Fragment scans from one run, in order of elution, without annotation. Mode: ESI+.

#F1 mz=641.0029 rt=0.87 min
126.0548 60% / 234.9866 50% / 243.9797 72% / 283.9494 72% / 295.0203 54% / 398.0318 42% / 439.9886 48% / 447.0541 46% / 490.9729 88% / 495.1609 76% / 523.7661 46% / 602.0319 100% / 603.4678 80% / 628.1315 66%

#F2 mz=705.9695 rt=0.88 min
208.9886 7% / 245.0871 11% / 305.9872 12% / 335.1621 8% / 397.0230 9% / 533.9544 8% / 569.9404 11% / 602.0195 18% / 625.3130 9% / 643.9395 8% / 644.0090 100% / 644.9261 11% / 685.9915 11% / 705.9782 24%

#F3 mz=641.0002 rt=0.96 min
165.9385 23% / 261.1727 36% / 307.1083 24% / 308.8050 25% / 329.9494 23% / 373.9574 23% / 375.9369 25% / 391.9680 26% / 398.9887 24% / 455.9810 28% / 538.0039 33% / 599.9966 30% / 602.0232 54% / 641.0000 100%

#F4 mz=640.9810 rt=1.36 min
129.0503 57% / 133.9821 61% / 257.1224 57% / 285.9555 80% / 309.9496 66% / 312.1728 57% / 428.8434 86% / 435.9690 68% / 495.0597 68% / 561.8903 70% / 577.9765 93% / 602.0251 84% / 602.8564 100% / 622.0645 73%

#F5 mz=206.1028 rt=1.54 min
116.0547 5% / 117.0648 5% / 133.0830 7% / 142.0625 11% / 142.9942 5% / 144.0784 32% / 146.0590 55% / 147.0624 11% / 163.9524 10% / 165.1107 6% / 172.9742 6% / 186.9393 5% / 188.0684 100% / 189.0779 17%

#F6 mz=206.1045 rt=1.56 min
115.0555 8% / 117.0597 6% / 132.0812 8% / 143.0730 14% / 144.0790 9% / 146.0387 5% / 146.0592 38% / 147.0629 4% / 159.0917 10% / 171.0606 6% / 188.0142 7% / 188.0702 100% / 189.0454 4% / 190.0771 5%

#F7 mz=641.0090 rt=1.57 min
228.9128 30% / 349.0064 21% / 454.0029 45% / 456.7085 21% / 501.9979 24% / 522.7227 41% / 526.7334 30% / 531.1214 38% / 540.0168 23% / 541.0058 24% / 564.8131 33% / 602.0345 78% / 635.9716 28% / 641.0015 100%

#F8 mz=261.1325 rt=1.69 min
84.0424 5% / 86.0976 14% / 91.0527 3% / 130.0445 4% / 132.0796 3% / 132.1011 15% / 144.9638 5% / 147.0799 3% / 185.0124 3% / 198.1073 4% / 207.0111 3% / 244.8842 3% / 245.0835 3% / 261.1332 100%

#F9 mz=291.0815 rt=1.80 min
153.1299 5% / 190.9777 6% / 217.0863 8% / 223.0064 5% / 227.2205 6% / 231.0932 8% / 239.9710 5% / 263.9955 5% / 274.0542 6% / 283.0465 6% / 284.9152 5% / 289.0880 100% / 289.1333 6% / 291.0823 32%

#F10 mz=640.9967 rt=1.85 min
191.9536 26% / 283.0821 33% / 296.8674 31% / 403.8004 29% / 455.9910 37% / 459.0052 32% / 461.7533 26% / 496.0267 33% / 563.9440 26% / 570.1213 25% / 602.0233 100% / 620.0994 36% / 620.2355 26% / 641.0059 69%

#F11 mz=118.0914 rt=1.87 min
85.9457 100%

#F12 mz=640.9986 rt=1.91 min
190.9165 30% / 207.9484 27% / 328.0008 22% / 331.2223 26% / 357.0550 19% / 414.9714 18% / 419.0868 35% / 427.9548 34% / 436.0420 19% / 444.1608 20% / 602.0180 100% / 603.0266 21% / 617.0839 23% / 638.2354 18%

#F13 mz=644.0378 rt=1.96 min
153.0009 28% / 203.9853 30% / 237.0320 28% / 335.9351 26% / 371.1840 26% / 394.4282 29% / 412.9602 26% / 428.9908 54% / 475.1404 28% / 496.9886 33% / 523.9815 26% / 588.0299 33% / 602.0225 100% / 641.0107 83%

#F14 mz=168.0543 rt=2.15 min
84.9571 9% / 109.0682 8% / 113.0374 9% / 114.9691 7% / 126.0442 16% / 133.0258 9% / 139.0490 22% / 140.9447 9% / 143.9976 7% / 146.0367 16% / 148.0562 10% / 162.0043 6% / 168.0559 100%

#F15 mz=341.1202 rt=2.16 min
151.1320 15% / 176.0626 8% / 198.0739 12% / 223.8811 10% / 224.0972 8% / 232.9467 11% / 263.9790 8% / 282.0833 11% / 297.0850 10% / 297.1628 8% / 299.2439 9% / 315.7439 9% / 323.0684 9% / 341.1197 100%

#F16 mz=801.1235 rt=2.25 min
180.0943 9% / 343.9580 7% / 414.0544 8% / 470.1084 7% / 480.0520 11% / 510.5575 8% / 522.9885 8% / 603.5203 8% / 610.9946 13% / 644.0073 100% / 645.5429 7% / 696.9742 7% / 710.0153 9% / 711.8731 7%

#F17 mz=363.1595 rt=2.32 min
114.1043 1% / 209.1256 2% / 219.7852 2% / 231.1085 1% / 247.1594 2% / 247.1771 1% / 273.0198 1% / 305.1558 12% / 306.1538 5% / 326.0035 1% / 327.0046 1% / 346.1739 2% / 361.1418 1% / 363.1612 100%

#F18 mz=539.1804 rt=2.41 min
101.0579 7% / 121.1005 7% / 135.1204 10% / 192.1054 8% / 223.0596 7% / 234.1425 8% / 313.0523 7% / 346.0341 10% / 360.2059 7% / 407.2023 8% / 419.2325 11% / 519.2373 9% / 520.7724 10% / 539.1740 100%

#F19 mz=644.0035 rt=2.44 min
217.1168 15% / 315.1306 9% / 327.1693 8% / 339.0344 9% / 368.1993 10% / 567.2305 9% / 583.0220 9% / 585.7125 13% / 590.7238 8% / 602.0109 12% / 627.7327 13% / 640.2826 8% / 640.9927 21% / 644.0114 100%

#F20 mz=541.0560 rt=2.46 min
108.0428 2% / 109.0505 2% / 112.0344 2% / 156.0115 64% / 157.0123 7% / 271.0321 100% / 272.0348 8% / 273.0253 11% / 308.9737 2%

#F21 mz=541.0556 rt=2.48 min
108.0450 4% / 156.0113 50% / 157.0148 9% / 271.0316 100% / 272.0339 11% / 273.0280 10%

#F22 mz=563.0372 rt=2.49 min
151.1117 2% / 156.0112 3% / 271.0315 6% / 293.0136 100% / 294.0145 18% / 295.0126 13% / 311.0185 2% / 481.2611 4%

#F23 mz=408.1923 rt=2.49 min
349.1837 62% / 350.1881 8% / 408.1917 100%

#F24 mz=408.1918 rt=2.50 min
349.1829 48% / 350.1872 11% / 408.1918 100%

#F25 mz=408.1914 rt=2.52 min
349.1822 63% / 350.1871 12% / 408.1923 100%

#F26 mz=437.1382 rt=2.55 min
150.9648 12% / 163.0236 10% / 167.9412 10% / 177.0407 17% / 189.0407 13% / 202.9553 10% / 225.1012 10% / 299.0727 10% / 302.1291 11% / 308.1449 9% / 365.8487 9% / 421.1629 13% / 435.2144 22% / 437.1351 100%

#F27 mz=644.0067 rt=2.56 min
91.0551 8% / 250.8965 8% / 383.1100 7% / 423.2489 7% / 479.1277 7% / 537.3899 7% / 541.0255 8% / 609.2621 8% / 623.0776 8% / 637.9802 8% / 641.0133 21% / 641.2464 17% / 641.5176 9% / 644.0081 100%

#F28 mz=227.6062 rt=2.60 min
89.0599 28% / 118.9418 25% / 139.0487 33% / 145.0013 30% / 148.0418 24% / 161.0636 29% / 163.0247 37% / 183.0769 100% / 185.9819 23% / 187.1027 25% / 189.0403 40% / 203.9366 29% / 205.0898 90% / 207.0591 82%

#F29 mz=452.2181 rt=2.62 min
393.2086 54% / 394.2131 9% / 395.2154 4% / 452.2180 100%

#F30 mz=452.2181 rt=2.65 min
238.1381 2% / 393.2060 48% / 394.2099 5% / 433.2002 2% / 452.2180 100%

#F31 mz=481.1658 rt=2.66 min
151.1464 4% / 172.1124 7% / 224.1549 4% / 233.0688 7% / 251.0808 5% / 281.0434 5% / 293.0788 5% / 295.1586 4% / 298.1493 6% / 361.0960 4% / 371.2720 4% / 408.2111 5% / 423.2306 9% / 481.1628 100%

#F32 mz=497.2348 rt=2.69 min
141.0161 4% / 200.1013 4% / 282.1621 4% / 288.0861 4% / 333.9448 3% / 338.2338 4% / 380.0033 3% / 423.1145 3% / 441.2649 4% / 454.5541 3% / 481.2295 4% / 494.2602 5% / 495.2567 4% / 497.2362 100%

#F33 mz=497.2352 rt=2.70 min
94.0707 2% / 117.9972 4% / 186.0280 3% / 212.0878 2% / 249.0536 2% / 288.1235 2% / 361.2655 2% / 373.7222 2% / 413.0453 2% / 430.1572 2% / 469.0034 2% / 494.2144 2% / 495.2465 10% / 497.2364 100%

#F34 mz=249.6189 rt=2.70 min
89.0593 14% / 145.0154 15% / 148.0507 12% / 152.0636 12% / 161.0639 31% / 163.0361 12% / 181.9903 13% / 183.0791 35% / 189.0415 21% / 205.0955 12% / 207.0542 24% / 227.1050 100% / 229.1044 13% / 233.0728 36%

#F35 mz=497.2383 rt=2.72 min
437.2350 14% / 438.2402 4% / 495.2411 100% / 497.2410 10%

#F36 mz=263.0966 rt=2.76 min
106.1198 9% / 126.0903 7% / 145.0214 9% / 159.0506 16% / 161.0617 8% / 163.0296 10% / 183.0780 22% / 190.0656 8% / 195.0507 11% / 203.0729 22% / 205.0514 10% / 225.0895 13% / 249.0461 9% / 263.0985 100%

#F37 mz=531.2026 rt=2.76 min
267.0894 2% / 355.2498 3% / 411.1751 3% / 429.1707 3% / 435.2118 2% / 473.1976 33% / 474.1976 6% / 475.1963 3% / 487.2274 2% / 489.1041 3% / 511.2069 4% / 528.1939 4% / 528.3882 2% / 531.2003 100%

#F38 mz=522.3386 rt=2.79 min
87.0444 3% / 89.0593 52% / 133.0857 49% / 134.0904 3% / 177.1122 21% / 221.1373 7% / 265.1665 4% / 309.1911 3% / 459.2794 4% / 503.3068 100% / 504.3090 20% / 505.3094 5% / 520.3324 95% / 522.3390 6%

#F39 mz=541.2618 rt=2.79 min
87.0444 3% / 165.0729 3% / 225.0993 2% / 237.9998 2% / 306.9948 2% / 333.8284 2% / 346.1112 2% / 346.9686 2% / 409.9577 2% / 412.0319 2% / 481.2628 2% / 534.2372 2% / 539.2692 9% / 541.2628 100%

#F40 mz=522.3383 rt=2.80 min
87.0438 3% / 89.0595 47% / 90.0646 3% / 133.0858 46% / 134.0891 3% / 177.1119 20% / 221.1385 6% / 265.1627 3% / 459.2807 3% / 503.3059 90% / 504.3088 18% / 505.3129 5% / 520.3333 100% / 522.3409 4%

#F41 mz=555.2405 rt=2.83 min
437.2386 7% / 495.2402 21% / 496.2430 5% / 553.2457 100% / 555.2454 9%

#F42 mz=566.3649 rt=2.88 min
87.0430 3% / 89.0596 39% / 133.0858 36% / 134.0890 4% / 177.1118 12% / 221.1377 5% / 353.2165 2% / 547.3322 62% / 548.3344 16% / 549.3332 3% / 564.3593 100% / 566.3668 6%

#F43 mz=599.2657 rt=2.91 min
145.0905 5% / 191.0358 4% / 207.0535 4% / 221.0003 6% / 251.0854 5% / 293.1437 6% / 294.1812 6% / 321.9550 6% / 412.2137 5% / 413.2297 4% / 534.1649 5% / 539.2626 8% / 597.2664 17% / 599.2686 100%

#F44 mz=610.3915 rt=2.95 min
87.0434 3% / 89.0593 29% / 133.0854 30% / 134.0882 2% / 175.0968 3% / 177.1115 10% / 221.1374 3% / 591.3582 41% / 592.3647 13% / 593.3688 3% / 608.3853 100% / 610.3932 5%

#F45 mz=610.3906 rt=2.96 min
87.0433 4% / 89.0596 43% / 133.0851 37% / 134.0873 3% / 175.0979 2% / 177.1101 8% / 221.1371 4% / 371.2273 2% / 591.3591 56% / 592.3633 12% / 593.3619 3% / 608.3862 100% / 610.3906 6%

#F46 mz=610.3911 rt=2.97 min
87.0437 4% / 89.0597 41% / 131.0699 2% / 133.0853 42% / 177.1120 14% / 179.1252 2% / 265.1681 2% / 353.2153 2% / 591.3599 42% / 592.3668 16% / 593.3602 6% / 608.3851 100% / 610.3835 10%

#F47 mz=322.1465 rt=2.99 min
103.0366 15% / 151.0996 8% / 163.0283 15% / 164.0704 66% / 165.0783 10% / 171.1357 9% / 175.0120 8% / 182.0802 18% / 188.1013 8% / 249.1159 9% / 265.9960 11% / 271.1312 10% / 314.3929 9% / 322.1432 100%

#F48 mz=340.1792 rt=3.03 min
89.0582 3% / 133.0869 2% / 144.0772 1% / 151.0965 1% / 164.0711 1% / 188.0998 1% / 256.0873 1% / 316.1315 1% / 316.2322 2% / 321.2819 1% / 329.6941 2% / 337.1787 1% / 338.1709 2% / 340.1787 100%

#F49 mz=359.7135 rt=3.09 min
89.0585 100% / 133.0850 79% / 144.0766 44% / 166.0904 65% / 177.1126 26% / 188.1046 50% / 210.1165 42% / 219.1245 8% / 221.1417 8% / 232.1263 28% / 240.1118 9% / 265.1629 14% / 351.2007 58% / 351.7000 16%

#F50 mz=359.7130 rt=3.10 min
89.0575 48% / 103.0369 33% / 133.0873 100% / 144.0785 57% / 166.0918 49% / 173.0798 25% / 177.1154 34% / 188.1049 30% / 210.1195 40% / 233.0685 21% / 321.1231 20% / 337.1722 21% / 337.6744 23% / 351.2056 22%

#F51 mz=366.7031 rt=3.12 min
87.0479 40% / 103.0399 82% / 147.0982 49% / 166.0894 93% / 168.0524 46% / 188.1001 65% / 203.0755 99% / 235.1166 51% / 247.1064 41% / 254.1432 66% / 288.0772 38% / 340.1751 38% / 358.6918 74% / 365.1330 100%

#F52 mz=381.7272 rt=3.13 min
80.0547 12% / 89.0589 100% / 133.0872 91% / 144.0752 43% / 155.0996 17% / 166.0891 34% / 177.1108 41% / 210.1171 30% / 221.1418 15% / 233.0726 12% / 233.1304 10% / 362.2233 16% / 373.2115 61% / 373.7202 15%

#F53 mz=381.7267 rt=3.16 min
89.0592 71% / 133.0844 100% / 144.0754 48% / 151.0664 18% / 166.0906 49% / 173.0833 22% / 177.1105 33% / 188.1041 55% / 210.1150 22% / 219.1252 19% / 232.1316 36% / 254.1498 18% / 277.1006 19% / 373.2116 30%

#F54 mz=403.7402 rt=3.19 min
89.0589 78% / 133.0850 100% / 134.0887 13% / 144.0771 28% / 166.0912 52% / 177.1124 22% / 210.1163 35% / 221.1384 41% / 232.1329 36% / 254.1419 14% / 384.2414 25% / 384.7403 16% / 395.2234 37% / 395.7286 13%

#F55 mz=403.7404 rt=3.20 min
89.0589 80% / 133.0856 100% / 144.0766 12% / 166.0902 32% / 177.1105 33% / 188.1030 67% / 189.0397 11% / 210.1169 38% / 221.1394 13% / 232.1292 45% / 254.1388 13% / 384.2359 19% / 395.2238 35% / 395.7308 16%

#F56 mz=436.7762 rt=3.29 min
80.0528 10% / 89.0599 63% / 133.0867 84% / 144.0791 11% / 155.1016 16% / 166.0895 12% / 177.1100 43% / 188.1073 18% / 199.1279 18% / 221.1388 19% / 265.1621 15% / 283.1751 7% / 428.2647 12% / 435.2211 100%

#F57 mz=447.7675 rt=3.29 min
87.0452 20% / 89.0597 100% / 133.0856 86% / 144.0753 29% / 166.0891 19% / 177.1111 38% / 188.1013 26% / 210.1174 20% / 232.1303 34% / 254.1448 28% / 276.1534 28% / 428.2616 27% / 439.2531 87% / 439.7550 28%

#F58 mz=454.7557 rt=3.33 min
89.0582 58% / 103.0376 100% / 133.0856 78% / 166.0917 34% / 177.1143 63% / 191.0899 37% / 199.1260 37% / 210.1176 69% / 232.1310 45% / 239.1221 39% / 254.1429 41% / 446.2470 64% / 446.7437 37% / 453.1647 37%

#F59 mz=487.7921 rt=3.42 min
89.0606 66% / 103.0379 22% / 124.0778 24% / 133.0857 32% / 147.0659 19% / 168.0638 24% / 168.1082 20% / 177.1136 37% / 182.0781 17% / 221.1372 20% / 265.1646 16% / 346.1455 17% / 349.1422 100% / 486.2274 52%

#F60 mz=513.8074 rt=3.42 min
89.0591 67% / 131.0693 17% / 133.0868 100% / 144.0773 31% / 177.1107 36% / 188.1012 27% / 210.1160 32% / 221.1376 28% / 232.1275 29% / 265.1667 17% / 502.8105 29% / 505.2940 51% / 505.7935 21% / 513.8052 19%

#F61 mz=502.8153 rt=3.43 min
89.0596 100% / 133.0853 96% / 144.0771 20% / 155.1001 12% / 166.0911 24% / 177.1124 65% / 188.1000 20% / 199.1258 19% / 210.1161 15% / 221.1384 49% / 243.1533 11% / 265.1642 13% / 501.2614 25% / 502.8156 12%

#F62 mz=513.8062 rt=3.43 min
89.0601 79% / 133.0847 100% / 144.0768 16% / 166.0956 22% / 177.1115 48% / 188.1021 19% / 210.1147 21% / 221.1367 27% / 232.1298 19% / 502.8160 18% / 503.3140 21% / 505.2954 62% / 505.7915 29% / 513.8011 28%

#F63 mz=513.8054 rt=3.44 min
89.0600 100% / 133.0848 86% / 144.0782 14% / 166.0885 14% / 177.1119 33% / 188.1035 32% / 210.1163 13% / 232.1308 25% / 254.1421 20% / 494.2957 19% / 502.8166 14% / 505.2950 67% / 505.7941 34% / 513.8043 44%

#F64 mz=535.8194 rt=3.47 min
89.0598 94% / 133.0858 100% / 166.0907 22% / 177.1111 57% / 188.1034 25% / 210.1163 32% / 221.1353 26% / 232.1306 54% / 254.1408 31% / 276.1623 25% / 527.3090 76% / 527.8087 61% / 528.3088 32% / 535.8227 73%

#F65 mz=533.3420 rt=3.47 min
89.0594 100% / 102.0670 18% / 133.0856 92% / 177.1134 38% / 199.1242 22% / 210.1121 19% / 221.1387 32% / 516.3100 17% / 524.8352 21% / 525.3327 22% / 527.3055 41% / 527.8141 23% / 530.2640 30% / 530.7616 20%

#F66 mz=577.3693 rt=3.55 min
89.0595 100% / 133.0853 82% / 177.1108 61% / 188.1034 34% / 221.1353 23% / 254.1460 23% / 298.1733 20% / 568.8576 59% / 569.3547 40% / 571.3314 85% / 571.8300 22% / 574.2943 54% / 574.7980 25% / 575.3010 27%

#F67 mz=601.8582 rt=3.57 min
89.0595 100% / 133.0849 89% / 177.1109 42% / 210.1168 25% / 221.1365 27% / 232.1299 20% / 254.1417 27% / 590.8714 32% / 591.3687 31% / 593.3514 73% / 593.8413 33% / 599.3811 22% / 599.8824 28% / 601.8600 98%

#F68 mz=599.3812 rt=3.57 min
89.0594 100% / 133.0853 94% / 144.0778 29% / 166.0873 22% / 177.1116 41% / 221.1375 24% / 265.1638 19% / 590.8712 52% / 591.3685 23% / 591.8724 23% / 593.3422 55% / 593.8449 30% / 597.3039 31% / 599.3881 41%

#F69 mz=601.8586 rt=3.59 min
80.0575 15% / 89.0589 89% / 133.0868 100% / 177.1122 42% / 221.1356 30% / 232.1279 18% / 243.1540 13% / 298.1677 13% / 590.8694 28% / 591.3720 12% / 593.3356 23% / 593.8494 21% / 599.3820 22% / 601.8583 42%

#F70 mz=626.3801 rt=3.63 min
89.0596 26% / 133.0849 39% / 155.0989 5% / 177.1122 29% / 199.1255 7% / 221.1376 15% / 247.9328 5% / 265.1635 7% / 541.0087 5% / 622.0269 5% / 623.0312 100% / 623.8703 8% / 624.0338 31% / 624.3683 7%

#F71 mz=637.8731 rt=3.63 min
89.0599 64% / 124.0786 11% / 133.0847 100% / 144.0773 9% / 177.1103 51% / 188.1041 10% / 221.1380 17% / 232.1302 17% / 254.1417 17% / 276.1507 8% / 283.1777 11% / 309.1898 10% / 634.8428 12% / 634.8964 15%

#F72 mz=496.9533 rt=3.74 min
89.0604 82% / 133.0850 100% / 134.0872 14% / 144.0766 54% / 166.0890 54% / 177.1113 44% / 188.1022 37% / 199.1274 14% / 210.1162 19% / 221.1396 38% / 232.1306 60% / 254.1393 32% / 396.3244 18% / 495.2848 18%

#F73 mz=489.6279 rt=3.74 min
80.0539 29% / 87.0427 18% / 89.0586 100% / 133.0851 84% / 144.0741 19% / 146.0945 25% / 155.1000 14% / 166.0918 25% / 177.1135 73% / 188.1067 24% / 210.1146 26% / 221.1397 36% / 232.1351 22% / 254.1463 14%

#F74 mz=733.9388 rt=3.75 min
89.0590 51% / 133.0851 48% / 144.0773 24% / 166.0909 27% / 177.1114 63% / 193.0500 17% / 221.1332 15% / 276.1664 15% / 283.1737 14% / 722.9473 36% / 726.4527 16% / 731.4591 45% / 731.9581 65% / 733.9343 100%

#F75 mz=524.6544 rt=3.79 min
89.0596 92% / 131.0620 29% / 133.0856 100% / 144.0768 64% / 166.0914 57% / 177.1121 41% / 188.1035 62% / 210.1148 31% / 221.1385 34% / 232.1329 21% / 236.1304 19% / 243.1508 25% / 265.1470 21% / 519.6509 21%

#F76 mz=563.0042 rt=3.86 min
87.0453 16% / 89.0597 95% / 102.0684 29% / 124.0824 23% / 131.0680 13% / 133.0842 96% / 146.0947 18% / 155.1019 17% / 166.0897 32% / 177.1110 100% / 210.1163 24% / 221.1382 41% / 232.1299 17% / 276.1596 16%

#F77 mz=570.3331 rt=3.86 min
80.0536 14% / 89.0598 86% / 124.0815 21% / 131.0694 17% / 133.0856 100% / 146.0933 15% / 166.0864 20% / 177.1127 49% / 188.1043 34% / 221.1373 45% / 265.1613 17% / 276.1577 15% / 564.9993 29% / 570.3257 21%

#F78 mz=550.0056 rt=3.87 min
87.0458 26% / 89.0594 100% / 102.0687 15% / 103.0400 19% / 117.0943 14% / 124.0823 17% / 133.0857 79% / 155.0996 29% / 177.1131 65% / 199.1267 34% / 221.1385 22% / 243.1527 13% / 369.2463 12% / 523.9554 10%

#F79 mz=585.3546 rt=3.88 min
89.0599 71% / 124.0813 33% / 133.0854 91% / 144.0752 30% / 146.0923 29% / 155.0997 36% / 166.0916 31% / 177.1133 100% / 210.1130 27% / 221.1374 42% / 232.1261 21% / 243.1475 23% / 265.1610 44% / 577.6778 25%

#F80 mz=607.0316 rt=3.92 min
89.0608 98% / 133.0847 100% / 155.1008 22% / 164.1059 16% / 166.0876 32% / 168.1054 16% / 177.1124 59% / 178.1180 14% / 188.1031 37% / 199.1259 33% / 221.1376 40% / 243.1574 16% / 265.1570 14% / 309.1661 16%

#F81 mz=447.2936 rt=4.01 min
125.0991 2% / 128.0690 2% / 135.0729 2% / 143.0184 1% / 147.1084 3% / 251.0784 2% / 407.6647 2% / 411.2760 2% / 422.2045 2% / 423.2347 2% / 428.3144 15% / 429.3174 7% / 445.2393 4% / 447.2922 100%

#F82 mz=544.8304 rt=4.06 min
89.0607 100% / 102.0683 24% / 117.0816 12% / 131.0714 21% / 133.0855 55% / 155.0975 16% / 168.1048 11% / 175.1116 10% / 177.1142 66% / 199.1256 16% / 221.1407 21% / 349.1782 11% / 469.2941 10% / 543.3245 17%

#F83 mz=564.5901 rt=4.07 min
80.0535 32% / 87.0427 20% / 89.0587 53% / 133.0844 100% / 146.0994 14% / 155.0987 15% / 168.1164 11% / 177.1120 18% / 188.1061 23% / 199.1268 23% / 221.1392 19% / 250.8104 15% / 281.9131 12% / 331.7258 13%

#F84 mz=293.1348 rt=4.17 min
95.9293 65% / 101.0970 47% / 107.0688 57% / 155.1051 26% / 191.1593 44% / 202.1086 30% / 211.1341 61% / 231.1118 31% / 233.1132 100% / 234.8985 37% / 237.9847 32% / 251.0921 49% / 276.9229 33% / 277.2149 18%

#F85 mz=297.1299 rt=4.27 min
89.0610 5% / 93.0689 6% / 95.0845 9% / 96.0917 5% / 111.1200 6% / 141.1300 8% / 158.1052 5% / 193.1260 5% / 215.1266 7% / 235.9030 5% / 237.1027 6% / 239.2198 5% / 281.1195 5% / 297.1275 100%

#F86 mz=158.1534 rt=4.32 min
84.9617 8% / 102.0909 21% / 106.9968 12% / 153.9604 6% / 153.9696 8% / 158.1555 100%

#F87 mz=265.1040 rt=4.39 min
154.9484 11% / 185.0272 9% / 196.9545 9% / 205.0523 7% / 249.2084 7% / 263.2440 9% / 265.1031 100%

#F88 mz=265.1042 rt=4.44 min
78.9518 6% / 91.0547 6% / 121.1022 7% / 131.0735 7% / 136.9368 6% / 147.0884 9% / 154.0874 4% / 205.0511 6% / 209.0103 6% / 216.1167 10% / 230.0994 9% / 263.1625 5% / 265.1037 100%

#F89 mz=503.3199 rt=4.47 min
89.0639 8% / 117.0928 7% / 149.0957 7% / 163.1489 8% / 183.1353 8% / 194.1056 8% / 213.1274 8% / 275.1777 9% / 351.2253 7% / 383.1133 10% / 483.3378 10% / 484.3086 10% / 501.2788 8% / 503.3217 100%

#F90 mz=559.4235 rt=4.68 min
89.0611 39% / 117.0923 88% / 124.0810 26% / 169.1022 23% / 171.1209 24% / 175.1337 100% / 226.0224 22% / 233.1778 51% / 241.0657 26% / 291.2079 22% / 316.2346 26% / 339.1271 27% / 349.2651 24% / 541.3909 89%

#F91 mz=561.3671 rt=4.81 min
122.1039 7% / 133.0877 6% / 201.1095 6% / 233.7843 9% / 235.8817 6% / 265.1700 6% / 273.0898 6% / 274.1172 10% / 287.1674 7% / 320.8575 7% / 419.2027 6% / 489.2675 7% / 544.1401 6% / 561.3616 100%

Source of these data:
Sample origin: Homo sapiens
MS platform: maXis
Study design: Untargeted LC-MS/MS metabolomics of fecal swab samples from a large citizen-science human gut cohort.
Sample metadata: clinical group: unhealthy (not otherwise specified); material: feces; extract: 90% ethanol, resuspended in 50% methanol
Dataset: AmericanGut3K dataset
MassIVE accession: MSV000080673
